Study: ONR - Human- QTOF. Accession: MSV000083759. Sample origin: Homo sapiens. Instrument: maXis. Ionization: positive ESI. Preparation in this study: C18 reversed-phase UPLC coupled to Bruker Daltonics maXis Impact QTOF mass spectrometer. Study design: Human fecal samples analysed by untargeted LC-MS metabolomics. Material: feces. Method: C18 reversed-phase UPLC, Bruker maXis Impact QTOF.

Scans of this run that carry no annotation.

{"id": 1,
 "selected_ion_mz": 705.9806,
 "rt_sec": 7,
 "mz": [602.024, 622.042, 644.011, 645.017, 665.968, 685.975, 705.982],
 "intensity": [0.220, 0.062, 1.000, 0.164, 0.038, 0.072, 0.340]}

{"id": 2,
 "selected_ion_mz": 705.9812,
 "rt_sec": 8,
 "mz": [84.961, 88.078, 602.023, 622.033, 644.010, 645.011, 685.986, 705.981],
 "intensity": [0.062, 0.047, 0.290, 0.095, 1.000, 0.161, 0.095, 0.343]}

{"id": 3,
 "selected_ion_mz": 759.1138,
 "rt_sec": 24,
 "mz": [121.064, 138.092, 140.068, 540.002, 622.028, 623.029, 624.026, 695.973],
 "intensity": [0.357, 0.140, 0.232, 0.053, 1.000, 0.202, 0.031, 0.038]}

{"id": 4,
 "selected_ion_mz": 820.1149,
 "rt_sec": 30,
 "mz": [197.080, 199.094, 200.097, 201.071, 622.021, 644.010],
 "intensity": [0.128, 1.000, 0.082, 0.090, 0.055, 0.210]}

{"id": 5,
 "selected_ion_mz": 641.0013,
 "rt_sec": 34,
 "mz": [455.998, 602.024, 603.028],
 "intensity": [0.246, 1.000, 0.400]}

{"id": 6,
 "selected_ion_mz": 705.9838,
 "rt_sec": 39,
 "mz": [582.016, 602.022, 603.029, 622.027, 644.008, 645.006, 685.964, 705.984],
 "intensity": [0.049, 0.203, 0.058, 0.092, 1.000, 0.113, 0.063, 0.429]}

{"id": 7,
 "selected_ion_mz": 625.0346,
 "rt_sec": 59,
 "mz": [477.990, 540.007, 558.016, 622.029, 623.031],
 "intensity": [0.044, 0.120, 0.042, 1.000, 0.179]}

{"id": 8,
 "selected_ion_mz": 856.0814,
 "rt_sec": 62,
 "mz": [233.077, 235.057, 236.062, 644.010, 645.003],
 "intensity": [0.048, 1.000, 0.125, 0.270, 0.071]}

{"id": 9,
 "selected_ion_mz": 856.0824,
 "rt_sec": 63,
 "mz": [226.950, 235.058, 236.062, 237.066, 644.015, 645.020],
 "intensity": [0.033, 1.000, 0.107, 0.036, 0.298, 0.063]}

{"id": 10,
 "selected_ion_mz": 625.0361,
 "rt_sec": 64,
 "mz": [477.990, 540.006, 558.016, 622.029, 623.032],
 "intensity": [0.043, 0.112, 0.036, 1.000, 0.183]}

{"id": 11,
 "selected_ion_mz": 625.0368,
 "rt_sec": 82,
 "mz": [477.990, 540.007, 558.017, 622.029, 623.032],
 "intensity": [0.045, 0.118, 0.041, 1.000, 0.181]}

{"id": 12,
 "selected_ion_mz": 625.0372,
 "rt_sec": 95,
 "mz": [477.988, 540.006, 558.017, 622.029, 623.031],
 "intensity": [0.045, 0.117, 0.039, 1.000, 0.176]}

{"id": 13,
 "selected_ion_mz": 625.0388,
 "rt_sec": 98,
 "mz": [477.989, 540.007, 558.017, 622.029, 623.032],
 "intensity": [0.046, 0.110, 0.035, 1.000, 0.179]}

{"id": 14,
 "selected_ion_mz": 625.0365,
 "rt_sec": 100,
 "mz": [477.989, 540.006, 558.018, 622.029, 623.032],
 "intensity": [0.045, 0.110, 0.038, 1.000, 0.174]}

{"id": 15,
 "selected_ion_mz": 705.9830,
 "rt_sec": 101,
 "mz": [84.962, 602.019, 622.021, 644.009, 645.011, 685.979, 705.985],
 "intensity": [0.055, 0.132, 0.092, 1.000, 0.141, 0.102, 0.306]}

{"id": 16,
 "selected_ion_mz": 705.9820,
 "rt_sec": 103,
 "mz": [582.021, 602.026, 622.021, 644.009, 645.015, 657.985, 705.980],
 "intensity": [0.067, 0.235, 0.081, 1.000, 0.090, 0.043, 0.580]}

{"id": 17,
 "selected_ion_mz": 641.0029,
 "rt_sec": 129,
 "mz": [602.023, 603.034],
 "intensity": [1.000, 0.169]}

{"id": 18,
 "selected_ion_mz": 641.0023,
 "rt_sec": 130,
 "mz": [518.004, 540.010, 602.024, 603.003],
 "intensity": [0.224, 0.198, 1.000, 0.227]}

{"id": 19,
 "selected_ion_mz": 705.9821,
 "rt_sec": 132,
 "mz": [84.958, 582.022, 602.024, 603.022, 622.016, 644.008, 645.017, 646.012, 705.985],
 "intensity": [0.073, 0.064, 0.259, 0.061, 0.047, 1.000, 0.116, 0.063, 0.391]}

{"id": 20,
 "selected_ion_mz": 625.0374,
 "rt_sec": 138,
 "mz": [477.990, 540.006, 558.017, 622.029, 623.032],
 "intensity": [0.041, 0.109, 0.035, 1.000, 0.173]}

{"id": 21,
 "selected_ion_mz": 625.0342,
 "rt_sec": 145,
 "mz": [477.990, 540.007, 558.017, 622.029, 623.031],
 "intensity": [0.045, 0.118, 0.038, 1.000, 0.175]}

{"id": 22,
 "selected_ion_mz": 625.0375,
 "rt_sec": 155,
 "mz": [477.989, 540.006, 558.018, 622.029, 623.032],
 "intensity": [0.042, 0.107, 0.034, 1.000, 0.177]}

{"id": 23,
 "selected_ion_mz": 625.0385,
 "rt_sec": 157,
 "mz": [477.989, 540.006, 558.017, 622.029, 623.032],
 "intensity": [0.046, 0.112, 0.038, 1.000, 0.179]}

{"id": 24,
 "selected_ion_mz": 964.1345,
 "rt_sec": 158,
 "mz": [226.955, 343.116, 644.010, 645.015, 646.012],
 "intensity": [0.064, 0.251, 1.000, 0.191, 0.054]}

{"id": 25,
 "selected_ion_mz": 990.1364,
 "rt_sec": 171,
 "mz": [369.115, 370.118, 371.125, 644.010, 645.012],
 "intensity": [1.000, 0.177, 0.033, 0.183, 0.034]}

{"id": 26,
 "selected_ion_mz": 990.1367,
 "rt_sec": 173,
 "mz": [369.116, 370.118, 371.119, 644.008],
 "intensity": [1.000, 0.174, 0.033, 0.157]}

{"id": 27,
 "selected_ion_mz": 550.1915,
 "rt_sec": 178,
 "mz": [123.045, 139.039, 151.037, 303.086, 304.088, 315.090],
 "intensity": [0.045, 0.041, 0.115, 1.000, 0.167, 0.031]}

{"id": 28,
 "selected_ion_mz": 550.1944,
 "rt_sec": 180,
 "mz": [123.045, 151.039, 181.050, 193.053, 285.078, 303.086, 304.090],
 "intensity": [0.031, 0.158, 0.040, 0.033, 0.033, 1.000, 0.150]}

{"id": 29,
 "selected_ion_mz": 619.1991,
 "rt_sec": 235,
 "mz": [289.943, 290.927, 331.954, 351.962, 393.970, 413.978, 415.973, 455.987, 457.985, 475.994, 477.990, 540.007, 541.011, 558.016],
 "intensity": [0.067, 0.048, 0.112, 0.101, 0.220, 0.142, 0.137, 0.211, 0.062, 0.217, 0.372, 1.000, 0.088, 0.328]}

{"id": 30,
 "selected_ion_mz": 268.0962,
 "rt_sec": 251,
 "mz": [98.975, 107.049, 116.985, 131.086, 149.095, 153.060, 158.996, 162.986, 187.077, 189.026, 207.032, 218.099, 225.043, 249.148],
 "intensity": [0.428, 1.000, 0.085, 0.088, 0.106, 0.054, 0.156, 0.052, 0.052, 0.065, 0.080, 0.047, 0.062, 0.046]}

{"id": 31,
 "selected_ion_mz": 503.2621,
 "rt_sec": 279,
 "mz": [204.070, 503.263],
 "intensity": [0.056, 1.000]}

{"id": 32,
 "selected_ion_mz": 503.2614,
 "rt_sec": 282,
 "mz": [182.027, 189.019, 487.261, 501.209, 501.249, 503.260],
 "intensity": [0.021, 0.021, 0.043, 0.039, 0.026, 1.000]}

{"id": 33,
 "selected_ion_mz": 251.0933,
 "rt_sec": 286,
 "mz": [98.976, 107.050, 108.054, 116.987, 134.995, 147.080, 158.996, 170.071, 177.008, 233.087, 245.088, 251.097],
 "intensity": [0.723, 1.000, 0.063, 0.100, 0.071, 0.081, 0.101, 0.041, 0.032, 0.060, 0.043, 0.044]}

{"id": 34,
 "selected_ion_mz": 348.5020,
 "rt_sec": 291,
 "mz": [209.940, 229.074, 305.178, 333.203],
 "intensity": [0.533, 0.553, 1.000, 0.612]}

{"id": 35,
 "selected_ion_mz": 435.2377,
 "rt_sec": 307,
 "mz": [124.088, 134.061, 165.092, 177.088, 204.042, 205.045, 209.116, 319.147, 336.185, 417.228, 417.256, 433.223, 433.255, 435.238],
 "intensity": [0.057, 0.065, 0.049, 0.045, 0.050, 0.048, 0.044, 0.108, 0.053, 0.092, 0.114, 0.423, 0.292, 1.000]}

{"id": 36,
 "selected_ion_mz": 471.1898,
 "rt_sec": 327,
 "mz": [209.048, 227.059, 227.126, 228.064, 245.071, 246.073, 259.087, 263.079, 264.081, 283.089, 301.097, 319.106, 469.275, 471.189],
 "intensity": [0.113, 0.696, 0.170, 0.124, 0.776, 0.107, 0.104, 0.679, 0.090, 0.322, 0.615, 0.250, 0.080, 1.000]}

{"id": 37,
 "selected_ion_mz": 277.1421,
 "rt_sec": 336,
 "mz": [95.087, 173.052, 183.033, 201.046, 202.052, 219.056, 277.145],
 "intensity": [0.054, 0.051, 0.051, 1.000, 0.114, 0.332, 0.076]}

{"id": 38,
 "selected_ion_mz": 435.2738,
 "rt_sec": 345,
 "mz": [139.074, 217.141, 247.128, 335.185, 433.220, 433.254, 435.271],
 "intensity": [0.047, 0.050, 0.054, 0.046, 0.148, 0.354, 1.000]}

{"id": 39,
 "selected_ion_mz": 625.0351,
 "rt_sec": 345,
 "mz": [477.991, 540.007, 558.018, 622.029, 623.031],
 "intensity": [0.043, 0.111, 0.042, 1.000, 0.176]}

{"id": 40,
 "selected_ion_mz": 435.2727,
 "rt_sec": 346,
 "mz": [335.179, 417.264, 433.257, 435.272],
 "intensity": [0.071, 0.049, 0.292, 1.000]}

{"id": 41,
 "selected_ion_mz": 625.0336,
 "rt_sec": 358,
 "mz": [477.989, 540.006, 558.016, 622.029, 623.032],
 "intensity": [0.046, 0.120, 0.037, 1.000, 0.179]}

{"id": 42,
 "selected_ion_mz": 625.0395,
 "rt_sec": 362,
 "mz": [477.990, 540.006, 558.016, 622.029, 623.031],
 "intensity": [0.040, 0.111, 0.035, 1.000, 0.181]}

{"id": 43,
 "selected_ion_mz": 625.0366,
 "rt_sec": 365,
 "mz": [477.989, 540.007, 558.018, 622.029, 623.031],
 "intensity": [0.040, 0.109, 0.035, 1.000, 0.178]}

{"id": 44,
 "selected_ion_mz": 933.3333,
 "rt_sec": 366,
 "mz": [137.063, 177.054, 301.173, 563.224, 739.282, 808.632, 933.329],
 "intensity": [0.034, 0.033, 0.028, 0.046, 0.057, 0.027, 1.000]}

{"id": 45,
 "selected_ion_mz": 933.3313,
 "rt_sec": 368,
 "mz": [739.270, 740.281, 933.333],
 "intensity": [0.110, 0.059, 1.000]}

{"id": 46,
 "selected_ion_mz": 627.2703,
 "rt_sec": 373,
 "mz": [213.115, 227.061, 227.128, 263.075, 439.164, 440.164, 453.184, 457.173, 479.997, 542.004, 623.033, 624.032, 625.037, 627.266],
 "intensity": [0.079, 0.055, 0.225, 0.056, 0.201, 0.065, 0.066, 0.109, 0.044, 0.148, 0.114, 1.000, 0.196, 0.408]}

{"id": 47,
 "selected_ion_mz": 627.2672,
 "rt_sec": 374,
 "mz": [209.080, 213.115, 353.952, 416.977, 477.993, 478.981, 479.997, 542.012, 543.012, 623.034, 624.033, 624.305, 625.038, 625.318],
 "intensity": [0.033, 0.056, 0.034, 0.034, 0.054, 0.034, 0.050, 0.096, 0.032, 0.052, 1.000, 0.137, 0.184, 0.082]}

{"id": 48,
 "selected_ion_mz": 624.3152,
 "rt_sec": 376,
 "mz": [477.989, 540.006, 558.016, 622.029],
 "intensity": [0.039, 0.112, 0.034, 1.000]}

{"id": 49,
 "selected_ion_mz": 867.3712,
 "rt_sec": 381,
 "mz": [437.194, 453.167, 454.172, 455.166],
 "intensity": [0.078, 1.000, 0.252, 0.106]}

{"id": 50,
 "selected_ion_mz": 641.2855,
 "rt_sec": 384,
 "mz": [227.061, 227.129, 228.132, 245.070, 263.082, 415.157, 437.195, 453.180, 454.185, 471.191, 472.190, 638.348, 639.339, 641.282],
 "intensity": [0.104, 1.000, 0.109, 0.092, 0.244, 0.089, 0.196, 0.968, 0.135, 0.207, 0.063, 0.072, 0.155, 0.902]}

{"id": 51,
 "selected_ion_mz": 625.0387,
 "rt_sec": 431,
 "mz": [477.990, 540.006, 558.017, 622.029, 623.032],
 "intensity": [0.046, 0.115, 0.036, 1.000, 0.179]}

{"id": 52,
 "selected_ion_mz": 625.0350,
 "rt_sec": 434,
 "mz": [477.988, 540.006, 558.016, 622.029, 623.031],
 "intensity": [0.039, 0.119, 0.036, 1.000, 0.173]}

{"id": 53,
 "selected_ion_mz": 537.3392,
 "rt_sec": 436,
 "mz": [193.083, 311.138, 405.193, 409.220, 535.329, 537.339],
 "intensity": [0.052, 0.055, 0.050, 0.055, 0.146, 1.000]}

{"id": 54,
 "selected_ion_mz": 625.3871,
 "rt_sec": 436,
 "mz": [393.971, 475.994, 477.990, 540.006, 558.015, 622.028, 623.031],
 "intensity": [0.033, 0.033, 0.051, 0.125, 0.043, 1.000, 0.254]}

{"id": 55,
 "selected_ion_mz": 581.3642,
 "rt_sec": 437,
 "mz": [263.078, 578.341, 579.343, 579.399, 581.366],
 "intensity": [0.058, 0.051, 0.209, 0.089, 1.000]}

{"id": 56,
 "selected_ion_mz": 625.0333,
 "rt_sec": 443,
 "mz": [477.990, 540.007, 558.017, 622.029, 623.032],
 "intensity": [0.040, 0.118, 0.037, 1.000, 0.181]}

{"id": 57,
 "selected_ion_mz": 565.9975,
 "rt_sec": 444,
 "mz": [177.113, 213.114, 221.141, 393.224, 423.199, 451.229, 463.247, 495.254, 563.327, 563.354, 563.996, 564.322, 564.367, 565.997],
 "intensity": [0.053, 0.044, 0.034, 0.045, 0.092, 0.034, 0.041, 0.042, 0.054, 0.057, 0.074, 0.079, 0.047, 1.000]}

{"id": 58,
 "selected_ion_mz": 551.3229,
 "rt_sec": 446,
 "mz": [80.055, 85.102, 89.061, 133.089, 177.114, 192.148, 193.121, 220.951, 247.210, 548.378, 549.317, 549.379, 549.655, 551.320],
 "intensity": [0.052, 0.045, 0.055, 0.078, 0.048, 0.047, 0.056, 0.057, 0.045, 0.050, 0.198, 0.084, 0.128, 1.000]}

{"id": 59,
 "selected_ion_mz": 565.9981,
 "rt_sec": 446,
 "mz": [199.092, 319.218, 563.325, 563.988, 564.315, 564.362, 565.996],
 "intensity": [0.056, 0.057, 0.138, 0.157, 0.113, 0.058, 1.000]}

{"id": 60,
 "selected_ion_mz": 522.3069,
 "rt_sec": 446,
 "mz": [135.079, 451.226, 519.326, 519.964, 520.305, 522.305],
 "intensity": [0.105, 0.089, 0.106, 0.141, 0.231, 1.000]}
